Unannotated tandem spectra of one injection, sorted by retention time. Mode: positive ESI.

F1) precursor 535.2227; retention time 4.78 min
129.0730  14
130.9728  6
226.1377  9
263.1223  11
405.1534  21
423.1662  14
443.1738  20
461.1829  100
462.1866  26
463.1815  7
479.1938  21
480.1997  7
532.3639  8
533.3826  20

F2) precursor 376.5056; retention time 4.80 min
70.0259  3
109.0715  3
120.0489  6
129.0744  4
130.9714  16
148.9853  14
166.9989  6
223.0302  9
226.1391  3
227.0855  3
255.2139  100
256.2200  11
320.2438  14
374.3161  9

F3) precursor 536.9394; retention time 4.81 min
70.0255  9
120.0488  8
129.0723  7
136.0462  7
169.1100  13
226.1349  11
263.1233  24
405.1538  8
443.1719  19
461.1825  100
462.1865  30
463.1909  7
479.1931  27
535.3171  8

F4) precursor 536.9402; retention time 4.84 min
129.0743  5
136.0466  5
169.1082  5
226.1357  6
263.1236  12
405.1571  5
443.1715  27
444.1737  5
461.1824  100
462.1873  21
463.1877  6
479.1940  28
480.1930  5
534.3842  6

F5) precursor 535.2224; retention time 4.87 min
70.0266  12
84.0447  11
129.0727  24
136.0462  14
263.1218  18
280.1337  14
405.1537  19
423.1639  13
443.1712  14
461.1825  100
462.1861  29
479.1912  22
533.3270  11
533.3748  54

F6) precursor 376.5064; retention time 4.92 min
98.9502  5
120.0501  5
129.0719  8
130.9712  24
148.9848  19
154.9846  10
166.9992  11
211.1242  11
223.0298  22
255.2153  100
256.2218  7
318.2288  24
320.2420  8
374.3173  10

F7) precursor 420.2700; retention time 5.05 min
100.9561  15
112.9593  25
119.9812  26
130.9723  100
148.9849  87
166.9964  44
179.0129  73
196.0395  13
211.1222  25
312.2401  28
331.9420  12
344.2130  13
393.9645  14
415.9641  17

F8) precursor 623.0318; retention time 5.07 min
289.9293  7
331.9433  13
351.9500  9
393.9628  26
413.9696  18
415.9650  14
455.9814  20
457.9768  8
475.9886  24
477.9843  40
540.0033  100
541.0060  10
558.0146  34
623.0314  82

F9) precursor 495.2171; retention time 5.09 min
105.0001  68
106.0033  4
110.0403  4
130.9711  5
148.9831  5
195.0591  5
211.0570  15
345.1844  4
373.1732  4
439.1535  17
440.1519  5
475.1974  7
478.2108  10
495.2153  100

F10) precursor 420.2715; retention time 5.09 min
98.9420  22
112.9632  9
118.9694  7
119.9800  18
130.9717  100
148.9843  74
166.9980  31
179.0142  35
211.1242  28
289.9313  8
312.2427  15
331.9390  11
393.9633  15
395.9594  6

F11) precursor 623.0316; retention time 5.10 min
289.9291  7
331.9426  13
351.9499  10
393.9626  26
413.9694  16
415.9648  15
455.9822  20
457.9775  7
475.9890  25
477.9847  41
540.0035  100
541.0057  10
558.0145  33
623.0316  80

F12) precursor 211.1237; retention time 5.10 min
70.0268  31
86.0612  13
98.0258  79
111.9943  10
114.0593  28
127.0576  13
138.0996  79
140.1166  9
153.0412  13
154.0472  100
155.1279  16
166.0955  15
183.1266  40
211.1232  67

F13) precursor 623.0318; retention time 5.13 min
289.9298  7
331.9428  13
351.9506  8
393.9628  23
413.9702  14
415.9655  12
455.9827  22
457.9785  7
475.9895  23
477.9845  40
540.0038  100
541.0060  10
558.0148  35
623.0320  84

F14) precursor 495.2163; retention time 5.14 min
70.0277  5
95.0510  6
104.9999  10
129.0712  7
130.9712  8
154.9858  14
155.0552  6
172.9999  5
297.0907  5
303.1081  5
327.2773  100
439.1526  6
493.3148  6
495.2159  22

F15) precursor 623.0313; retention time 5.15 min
289.9291  8
331.9424  14
351.9501  9
393.9633  26
413.9696  17
415.9662  15
455.9814  21
457.9784  7
475.9884  25
477.9844  42
540.0040  100
541.0066  10
558.0152  33
623.0322  81

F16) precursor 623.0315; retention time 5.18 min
289.9300  9
331.9424  12
351.9503  9
393.9624  25
413.9694  16
415.9655  14
455.9820  22
457.9780  7
475.9886  27
477.9844  41
540.0037  100
541.0068  10
558.0150  34
623.0310  81

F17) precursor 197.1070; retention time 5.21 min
70.0260  55
72.0423  13
98.0260  51
100.0421  13
111.9956  10
124.0815  36
126.0470  5
141.1112  13
153.0394  12
154.0476  100
155.0512  8
169.1091  25
179.0915  4
197.1064  25

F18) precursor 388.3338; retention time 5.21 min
70.0270  3
88.0404  5
114.0595  13
132.0727  74
133.0757  6
148.9851  3
150.0857  7
166.9983  2
283.2479  100
284.2505  28
285.2560  4
388.3324  18

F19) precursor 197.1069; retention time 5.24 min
70.0262  47
72.0423  22
98.0260  56
111.9947  9
124.0818  43
137.0417  12
141.1091  14
153.0404  22
154.0477  100
155.0518  8
169.1090  27
180.0783  7
195.0915  10
197.1057  33

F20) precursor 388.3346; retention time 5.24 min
70.0270  4
88.0406  6
105.0358  3
114.0593  11
130.9724  6
132.0733  71
150.0874  6
225.0249  4
257.0570  3
283.2484  100
284.2520  19
388.3358  15

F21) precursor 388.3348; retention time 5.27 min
70.0256  3
88.0404  9
114.0607  8
132.0728  54
133.0771  5
148.9873  4
150.0838  6
223.0439  3
225.0239  11
283.2486  100
284.2543  23
299.0540  3
300.0486  4
388.3326  13

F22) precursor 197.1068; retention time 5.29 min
70.0265  53
72.0418  14
98.0259  82
100.0410  11
111.9956  9
124.0817  54
125.0406  6
141.1115  12
153.0380  17
154.0477  100
155.0533  15
169.1101  20
180.0813  9
197.1068  41

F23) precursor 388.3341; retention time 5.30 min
132.0730  31
148.9868  10
149.0174  8
167.0299  20
207.0122  18
223.0452  30
225.0243  100
226.0274  10
227.0219  12
281.0370  10
282.0376  10
283.2482  38
284.2491  17
299.0465  30

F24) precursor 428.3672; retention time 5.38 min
84.0447  4
155.0574  5
223.0261  6
309.2663  100
310.2687  36
428.3673  14

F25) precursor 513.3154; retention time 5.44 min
98.9504  8
137.1049  2
154.9841  13
172.9976  7
206.0564  3
224.0701  2
234.0564  3
252.0685  3
267.2527  2
285.2630  3
341.2933  100
342.2975  32

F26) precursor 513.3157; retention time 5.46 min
95.0510  4
98.9500  7
109.0680  3
123.0874  2
154.9840  16
172.9973  8
341.2944  100
342.2981  29
343.3010  4

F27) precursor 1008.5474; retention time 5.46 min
273.1109  26
386.2059  100
388.1465  91
501.2333  57
572.2750  35
686.3203  51
687.3243  22
785.3928  59
786.3943  27
828.4364  23
898.4833  63
899.4824  26
935.0082  28
1008.5483  91

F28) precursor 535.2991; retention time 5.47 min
84.0441  9
129.0733  9
176.9678  65
194.9812  100
197.1069  8
217.1113  8
269.0231  15
341.2942  76
342.2999  21
443.2460  16
444.2460  8
461.2575  13
533.3544  40
535.2991  79

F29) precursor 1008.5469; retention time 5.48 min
86.0602  32
273.1114  41
386.2047  100
387.2096  32
388.1460  81
473.2394  33
501.2345  77
572.2758  49
686.3235  80
785.3961  81
786.3991  40
898.4796  64
899.4850  30
1008.5493  88

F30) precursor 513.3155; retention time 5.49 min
81.0333  3
85.0672  4
95.0515  4
98.9509  7
109.0706  3
154.9841  13
172.9979  6
206.0610  4
252.0715  5
311.2822  5
312.2887  3
341.2936  100
342.2977  31
510.3105  3

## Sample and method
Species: Staphylococcus sp.
MS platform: impact HD
Study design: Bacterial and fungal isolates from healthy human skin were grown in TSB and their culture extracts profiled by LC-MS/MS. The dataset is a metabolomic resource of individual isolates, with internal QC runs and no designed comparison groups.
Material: culture extract of skin isolate
Medium: TSB
Setting: human skin isolate
Extract: SPE HLB, 100% MeOH elution
Project: Human Skin Microbiome Isolates
